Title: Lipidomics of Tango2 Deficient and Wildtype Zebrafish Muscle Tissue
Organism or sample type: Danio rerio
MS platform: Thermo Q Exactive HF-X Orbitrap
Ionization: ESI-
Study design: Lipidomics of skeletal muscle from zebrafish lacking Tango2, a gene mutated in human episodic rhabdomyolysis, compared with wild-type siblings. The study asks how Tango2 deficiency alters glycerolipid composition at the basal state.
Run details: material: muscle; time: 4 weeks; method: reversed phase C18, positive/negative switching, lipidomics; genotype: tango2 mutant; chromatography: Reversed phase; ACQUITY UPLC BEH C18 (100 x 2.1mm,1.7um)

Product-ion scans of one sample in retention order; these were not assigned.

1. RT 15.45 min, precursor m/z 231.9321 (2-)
major (above 20% of base peak): m/z 99.9250	175.9416	187.9418	115.9200	116.9279	186.9342	143.9514	100.9327	129.9358	127.8697	142.9436	144.9229	84.9377
moderate (5-20%): m/z 215.7731

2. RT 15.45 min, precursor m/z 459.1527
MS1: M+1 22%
major (above 20% of base peak): m/z 245.0913	459.1526
minor (below 5%): m/z 60.9393	438.9943	398.9946

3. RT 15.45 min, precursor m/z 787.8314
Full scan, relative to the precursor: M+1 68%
major (above 20% of base peak): m/z 215.9588	787.8306
moderate (5-20%): m/z 97.9922	342.6909	391.6853	181.1200	316.9877	81.0335

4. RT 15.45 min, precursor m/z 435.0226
major (above 20% of base peak): m/z 435.0239
minor (below 5%): m/z 347.0124	327.0048	415.0171	60.9439	374.9904	354.9839	301.7145	395.0046	367.0201	414.9775	60.9473	231.1233	345.1044

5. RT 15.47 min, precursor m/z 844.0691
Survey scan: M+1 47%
major (above 20% of base peak): m/z 219.0062	289.3323	223.0398	537.0864	443.8220	274.0867	178.8288	120.9567

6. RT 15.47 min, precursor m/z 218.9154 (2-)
major (above 20% of base peak): m/z 160.8419	174.9897	215.2996	198.9812	199.0004	215.2735	178.9936	170.9878	158.8926
moderate (5-20%): m/z 190.9933	175.0381	142.8976	129.8665	201.8349

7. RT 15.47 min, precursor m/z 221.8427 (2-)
major (above 20% of base peak): m/z 221.8427	162.8387
moderate (5-20%): m/z 176.8370
minor (below 5%): m/z 218.9298	121.0284	203.8319	161.8932	145.8981	203.8748	118.8986	186.8731	177.9123	176.9047	154.9924

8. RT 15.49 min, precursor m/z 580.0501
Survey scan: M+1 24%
major (above 20% of base peak): m/z 580.0505
moderate (5-20%): m/z 367.0359
minor (below 5%): m/z 218.9983	559.0359	560.0411	491.0489	332.6939	165.2142	123.9686

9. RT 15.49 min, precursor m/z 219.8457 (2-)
major (above 20% of base peak): m/z 219.8456
moderate (5-20%): m/z 160.8417
minor (below 5%): m/z 159.8936	201.8346	202.8876	129.8667	184.8766	201.8790	158.8853	143.8981	237.8571	166.8660	187.8896

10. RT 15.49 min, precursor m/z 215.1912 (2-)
major (above 20% of base peak): m/z 125.8725	182.8597	194.9876	157.8627
moderate (5-20%): m/z 166.9925	128.9955	195.0071	219.1308	126.8806	197.1188	153.1277	159.0425
minor (below 5%): m/z 116.9949	122.8935

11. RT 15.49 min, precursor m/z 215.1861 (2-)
major (above 20% of base peak): m/z 125.8725	194.9881	182.8590	157.8625
moderate (5-20%): m/z 166.9923	128.9949	60.9391	195.0072	126.8803	159.0417
minor (below 5%): m/z 170.9443	153.1285	175.0009	116.9948

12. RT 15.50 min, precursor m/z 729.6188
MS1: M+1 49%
major (above 20% of base peak): m/z 60.9357	534.0725	409.3363	621.7062	66.8816	274.1884	56.0172

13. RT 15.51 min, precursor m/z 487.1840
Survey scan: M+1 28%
major (above 20% of base peak): m/z 259.1069	73.0397	487.1833
moderate (5-20%): m/z 173.0585	85.0399
minor (below 5%): m/z 301.6993	301.1133	386.9876	359.0043

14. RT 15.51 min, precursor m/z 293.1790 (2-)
major (above 20% of base peak): m/z 293.1798	96.9592
minor (below 5%): m/z 272.9972	252.9899	60.9419	264.9871	193.1582	224.9962	162.8397	250.9428	79.5334	244.9832	212.9978	66.5189

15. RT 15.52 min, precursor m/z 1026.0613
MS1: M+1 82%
major (above 20% of base peak): m/z 1026.0654	695.6655	488.3012
moderate (5-20%): m/z 503.9969

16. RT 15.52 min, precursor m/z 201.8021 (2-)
major (above 20% of base peak): m/z 164.8357	201.8020	166.8328	159.8933
minor (below 5%): m/z 219.8455	141.8676

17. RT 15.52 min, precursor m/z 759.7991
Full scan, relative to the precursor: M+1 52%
major (above 20% of base peak): m/z 759.7997	60.9370
moderate (5-20%): m/z 120.9976	308.8989	61.9405	93.9050	60.9268

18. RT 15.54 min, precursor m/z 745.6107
major (above 20% of base peak): m/z 219.0276	373.0915	578.4198	419.9590

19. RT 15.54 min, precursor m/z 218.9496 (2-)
major (above 20% of base peak): m/z 160.8416	174.9899	198.9999	198.9818	170.9872	178.9920
moderate (5-20%): m/z 190.9923	175.0373	158.8933	201.8349	132.9899	159.8940	142.8968	142.9917

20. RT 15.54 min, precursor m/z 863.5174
major (above 20% of base peak): m/z 213.0153	60.9408	701.5541	243.0589	508.0020	491.2553	86.0416

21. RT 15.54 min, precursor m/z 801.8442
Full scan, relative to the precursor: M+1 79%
major (above 20% of base peak): m/z 801.8439	219.0569
moderate (5-20%): m/z 219.0832	611.6121	167.2172

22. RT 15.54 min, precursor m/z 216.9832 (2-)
major (above 20% of base peak): m/z 172.9927	127.8696	145.0263	156.8945
moderate (5-20%): m/z 197.0035	159.8597	155.8869	219.0657	184.8586	133.0454	140.8994	68.9948	176.9968	61.9872

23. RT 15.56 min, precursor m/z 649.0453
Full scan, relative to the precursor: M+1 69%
major (above 20% of base peak): m/z 649.0466
moderate (5-20%): m/z 435.0230
minor (below 5%): m/z 629.0396	213.0146	60.9404	367.0183	387.0247	541.0234	347.0108	580.0459	532.8483	405.0093	521.0251	282.7548

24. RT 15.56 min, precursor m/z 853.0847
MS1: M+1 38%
major (above 20% of base peak): m/z 853.0942	213.0150	720.6111	279.6969	413.8379
moderate (5-20%): m/z 113.8801	162.2027

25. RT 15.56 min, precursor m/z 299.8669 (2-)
major (above 20% of base peak): m/z 263.8902	261.8929	221.8425	262.8823	219.8455	112.9848
moderate (5-20%): m/z 248.8667	260.8853	246.8698	187.9425	68.9948
minor (below 5%): m/z 228.9041	299.8679	242.9188

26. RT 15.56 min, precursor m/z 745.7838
major (above 20% of base peak): m/z 745.7828	60.9472	712.4560	712.3052
moderate (5-20%): m/z 184.9744	140.8624	318.9749	314.2672	231.0270	276.2533	378.7573	208.2098	163.1290

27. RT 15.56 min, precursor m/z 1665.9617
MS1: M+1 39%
major (above 20% of base peak): m/z 712.5881	1505.9514	751.1747	897.4290	146.2242	204.9924	150.7094

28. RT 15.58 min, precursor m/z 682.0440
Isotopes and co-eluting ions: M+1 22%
major (above 20% of base peak): m/z 453.0335	682.0445	213.0143	215.9920
moderate (5-20%): m/z 143.0107	650.0519	239.0108
minor (below 5%): m/z 229.0092	387.0256	149.9226	282.7993	452.0347	432.5122	394.1021

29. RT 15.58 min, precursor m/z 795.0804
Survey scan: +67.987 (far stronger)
major (above 20% of base peak): m/z 795.0790	60.9402	702.3975	213.0140	636.6326	235.7791	79.9471	305.2373	127.9806	154.1854	89.0924
moderate (5-20%): m/z 120.0549

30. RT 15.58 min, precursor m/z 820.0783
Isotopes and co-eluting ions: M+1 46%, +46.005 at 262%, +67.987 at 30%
major (above 20% of base peak): m/z 820.0827	711.0582	60.9454
moderate (5-20%): m/z 60.9485	63.0313	281.7328	114.9388	355.0825

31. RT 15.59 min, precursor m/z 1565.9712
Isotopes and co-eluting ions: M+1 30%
major (above 20% of base peak): m/z 711.1276	1305.9709	312.3085	920.8524	110.3785	1203.7413	500.3111	119.2121

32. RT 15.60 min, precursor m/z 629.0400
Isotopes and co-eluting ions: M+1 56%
major (above 20% of base peak): m/z 629.0399
minor (below 5%): m/z 301.7040	609.0377	481.0124	501.0162	481.8234	183.0222	63.9105	125.0429

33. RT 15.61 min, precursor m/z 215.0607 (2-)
major (above 20% of base peak): m/z 125.8725	182.8592	194.9878	166.9921	157.8628
moderate (5-20%): m/z 219.1145	219.1409	126.8805	159.0427	195.0074	153.1280	128.9953	116.9952	197.1189

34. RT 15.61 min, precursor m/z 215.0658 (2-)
major (above 20% of base peak): m/z 125.8725	182.8597	194.9878	157.8625
moderate (5-20%): m/z 166.9922	215.0691	128.9956	159.0426	219.1311	153.1277	195.0063	219.1064	126.8810	116.9947

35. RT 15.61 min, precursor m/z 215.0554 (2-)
major (above 20% of base peak): m/z 125.8723	182.8591	194.9872	166.9927	157.8628
moderate (5-20%): m/z 219.1102	159.0421	128.9950	195.0064	126.8802	116.9954	153.1274	197.1177	60.5841

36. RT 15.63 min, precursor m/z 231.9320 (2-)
major (above 20% of base peak): m/z 175.9415	99.9249	115.9199	187.9417	143.9515	116.9277	186.9339	100.9326	127.8696	129.9355	142.9437	144.9228	84.9378
moderate (5-20%): m/z 147.9463

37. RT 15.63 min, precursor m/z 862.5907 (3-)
major (above 20% of base peak): m/z 863.0686	862.0725

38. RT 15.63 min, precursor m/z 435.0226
major (above 20% of base peak): m/z 435.0237
minor (below 5%): m/z 215.9465	347.0130	327.0070	415.0241	374.9873	395.0027	357.2688	367.0176	307.0003	233.0084	354.9795

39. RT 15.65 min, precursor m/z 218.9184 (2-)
major (above 20% of base peak): m/z 160.8418	174.9898	199.0002	198.9824	178.9926	170.9875	190.9930
moderate (5-20%): m/z 175.0376	158.8935	60.9390	132.9898	61.9873	154.9928	172.8824

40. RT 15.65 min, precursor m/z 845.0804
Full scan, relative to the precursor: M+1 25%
major (above 20% of base peak): m/z 301.7034	60.9378	702.3367	845.0698	767.9714	175.0828	703.5872

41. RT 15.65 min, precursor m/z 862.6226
major (above 20% of base peak): m/z 213.0148	60.9390	702.4152	60.9359	174.1806

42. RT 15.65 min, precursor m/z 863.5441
major (above 20% of base peak): m/z 213.0146	60.9407	301.7094	704.2184	435.0183	704.3337	855.6946	254.7907	543.0386	125.1029	207.7845

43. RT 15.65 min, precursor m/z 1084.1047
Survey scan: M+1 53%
major (above 20% of base peak): m/z 1084.1045	704.3295	1066.0962	111.9346	528.3410	78.9735

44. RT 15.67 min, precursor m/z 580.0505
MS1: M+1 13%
major (above 20% of base peak): m/z 580.0505
moderate (5-20%): m/z 367.0359
minor (below 5%): m/z 559.0376	560.0429	219.0117	491.0442	218.9855	402.7771	73.0686	211.9161

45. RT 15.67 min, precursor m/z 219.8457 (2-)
major (above 20% of base peak): m/z 219.8456
moderate (5-20%): m/z 160.8417
minor (below 5%): m/z 201.8344	129.8664	159.8933	202.8868	184.8766	143.8986	158.8855	201.8801	187.8885	177.9028	60.5863

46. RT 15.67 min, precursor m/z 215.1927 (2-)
major (above 20% of base peak): m/z 125.8725	194.9874	182.8585	157.8628	166.9926
moderate (5-20%): m/z 128.9952	219.1287	159.0426	195.0073	153.1281	126.8805	197.1184
minor (below 5%): m/z 116.9947	122.8940

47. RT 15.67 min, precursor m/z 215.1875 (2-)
major (above 20% of base peak): m/z 125.8725	194.9875	182.8591	157.8629
moderate (5-20%): m/z 166.9924	218.1604	126.8801	195.0067	128.9957	197.1183	218.1862	159.0426	116.9949	60.6149

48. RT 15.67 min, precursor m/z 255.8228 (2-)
major (above 20% of base peak): m/z 219.8456
minor (below 5%): m/z 218.1626

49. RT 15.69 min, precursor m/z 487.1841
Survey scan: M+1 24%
major (above 20% of base peak): m/z 259.1069	73.0398	487.1835
moderate (5-20%): m/z 173.0589	85.0399
minor (below 5%): m/z 301.1178	426.9848	272.1924	56.9808

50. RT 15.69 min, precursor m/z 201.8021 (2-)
major (above 20% of base peak): m/z 164.8358	201.8020	166.8328	159.8934
minor (below 5%): m/z 219.8460

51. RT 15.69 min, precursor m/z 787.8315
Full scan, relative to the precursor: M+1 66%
major (above 20% of base peak): m/z 787.8305	218.1240	218.1493	283.2656
moderate (5-20%): m/z 152.9954	439.3767	392.7809

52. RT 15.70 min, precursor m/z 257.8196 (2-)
major (above 20% of base peak): m/z 221.8425	219.8456
minor (below 5%): m/z 218.9391	257.8198

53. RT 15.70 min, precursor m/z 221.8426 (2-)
major (above 20% of base peak): m/z 221.8426	162.8387
moderate (5-20%): m/z 176.8371
minor (below 5%): m/z 218.9280	203.8320	121.0288	118.8989	161.8935	154.9918	186.8723	204.8841	99.9250	147.9017	200.9977

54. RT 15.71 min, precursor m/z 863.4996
major (above 20% of base peak): m/z 213.0150	60.9409	60.9376	435.0230	701.3622	825.0211	228.8736	86.0689

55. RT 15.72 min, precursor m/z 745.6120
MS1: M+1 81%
major (above 20% of base peak): m/z 215.2748	215.2481
moderate (5-20%): m/z 270.2939	59.0304	92.0225

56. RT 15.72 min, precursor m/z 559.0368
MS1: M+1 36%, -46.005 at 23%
major (above 20% of base peak): m/z 559.0361
minor (below 5%): m/z 539.0264	60.9398	452.9052	306.3007	102.9403

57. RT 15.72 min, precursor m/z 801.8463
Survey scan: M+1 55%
major (above 20% of base peak): m/z 301.7016	657.7142	386.9379	253.2915

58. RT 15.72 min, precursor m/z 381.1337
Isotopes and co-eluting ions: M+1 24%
major (above 20% of base peak): m/z 381.1346
moderate (5-20%): m/z 340.9809	208.0754	240.0660	154.0531	360.9961
minor (below 5%): m/z 96.9589	320.9938	300.9883	292.9873	312.9914	352.6530	333.0012	326.8548

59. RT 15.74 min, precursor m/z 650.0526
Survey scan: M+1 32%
major (above 20% of base peak): m/z 650.0514	213.0145
moderate (5-20%): m/z 435.0234	436.0263
minor (below 5%): m/z 60.9418	301.7112	60.9386	152.1273	348.0183	97.8646	225.7626

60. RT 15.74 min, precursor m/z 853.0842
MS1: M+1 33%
major (above 20% of base peak): m/z 853.0934
moderate (5-20%): m/z 434.4398	130.1108	249.9585	364.3044	280.9618	255.2296	94.0908	65.0219
